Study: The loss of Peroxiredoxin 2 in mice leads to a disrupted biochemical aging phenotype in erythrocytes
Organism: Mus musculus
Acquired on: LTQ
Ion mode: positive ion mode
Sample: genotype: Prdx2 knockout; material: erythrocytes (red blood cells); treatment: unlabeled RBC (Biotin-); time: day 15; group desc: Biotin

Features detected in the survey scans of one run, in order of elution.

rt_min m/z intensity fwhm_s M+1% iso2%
5.47 790.6 2.2e4 5 - -
5.47 158.2 2.1e4 9 - -
5.47 485.3 1.9e4 7 - -
5.47 218.2 1.9e4 23 - -
5.47 603.5 1.9e4 4 - -
5.47 771.9 1.8e4 2 - -
5.47 577.4 1.6e4 7 - -
5.47 104.2 1.5e4 12 - -
5.48 746.7 6.6e4 3 42 -
5.48 321.2 6.2e4 3 - -
5.48 326.2 5.5e4 2 - -
5.48 990.9 5.2e4 2 46 -
5.48 718.5 4.7e4 3 - -
5.48 164.2 2.9e4 10 - -
5.48 736.2 2.9e4 7 - -
5.48 719.9 2.9e4 3 - -
5.48 713.3 2.6e4 4 - -
5.48 862.1 2.5e4 7 - -
5.48 672.4 2.5e4 11 - -
5.48 762.4 2.5e4 5 - -
5.48 310.3 2.4e4 11 - -
5.48 792.4 2.3e4 8 - -
5.48 170.2 2.2e4 8 - -
5.48 836.3 2.2e4 10 - -
5.48 717.4 2.1e4 5 - -
5.48 699.4 2.0e4 5 - -
5.48 608.4 1.8e4 5 - -
5.48 687.5 1.8e4 5 - -
5.48 529.4 1.6e4 5 - -
5.48 587.5 1.5e4 3 - -
5.49 365.2 4.7e4 4 - -
5.49 832.4 3.6e4 5 65 -
5.49 578.6 3.5e4 3 - -
5.49 483.4 3.1e4 2 - -
5.49 580.7 3.1e4 2 - -
5.49 364.1 2.9e4 10 - -
5.49 764.3 2.7e4 4 - -
5.49 721.4 2.6e4 3 - -
5.49 530.2 2.5e4 6 - -
5.49 649.4 2.1e4 6 - -
5.49 673.2 2.1e4 4 - -
5.49 554.3 1.9e4 8 - -
5.49 791.5 1.8e4 4 - -
5.49 500.2 1.8e4 3 - -
5.49 852.4 1.7e4 3 - -
5.49 811.1 1.7e4 2 - -
5.49 855.6 1.6e4 7 - -
5.49 242.2 1.5e4 9 - -
5.49 563.4 1.2e4 2 - -
5.50 392.1 5.9e4 15 42 -
5.50 834.3 4.9e4 4 - -
5.50 369.4 4.1e4 6 - -
5.50 343.3 3.5e4 8 - -
5.50 876.4 3.2e4 5 - -
5.50 832.7 2.7e4 7 - -
5.50 136.2 2.3e4 22 - -
5.50 606.6 2.2e4 3 - -
5.50 270.1 2.0e4 7 - -
5.50 866.6 1.8e4 4 - -
5.50 481.5 1.7e4 5 - -
5.50 250.2 1.4e4 10 - -
5.50 191.2 1.4e4 3 - -
5.50 535.5 1.3e4 5 - -
5.50 625.9 1.1e4 4 - -
5.50 478.1 3.8e4 2 - -
5.50 777.7 3.1e4 7 - -
5.50 516.3 2.7e4 7 - -
5.50 487.3 2.5e4 3 - -
5.50 697.7 2.2e4 3 - -
5.50 179.2 1.9e4 18 - -
5.50 820.5 1.8e4 4 - -
5.50 652.6 1.4e4 3 - -
5.51 607.5 5.3e4 2 - -
5.51 764.1 5.0e4 2 - -
5.51 299.2 4.8e4 17 - -
5.51 785.4 2.5e4 3 - -
5.51 423.2 2.2e4 5 - -
5.51 760.5 2.0e4 2 - -
5.51 496.1 1.5e4 3 - -
5.51 909.5 1.5e4 3 - -
5.52 708.3 4.1e4 5 - -
5.52 404.2 2.9e4 5 - -
5.52 697.1 2.6e4 7 - -
5.52 874.5 2.6e4 5 - -
5.52 825.5 2.6e4 7 81 -
5.52 755.7 2.3e4 3 - -
5.52 824.5 2.1e4 6 - -
5.52 623.4 1.8e4 6 - -
5.52 776.5 1.8e4 5 - -
5.52 826.4 1.6e4 3 - -
5.52 249.3 1.5e4 4 - -
5.52 633.3 1.5e4 9 - -
5.52 643.4 1.3e4 5 - -
5.52 116.2 1.1e4 9 - -
5.53 694.2 6.4e4 4 - -
5.53 709.3 3.7e4 3 - -
5.53 751.2 2.0e4 2 - -
5.53 677.3 2.0e4 4 - -
5.53 903.8 1.9e4 3 - -
5.53 344.5 6.7e4 3 - -
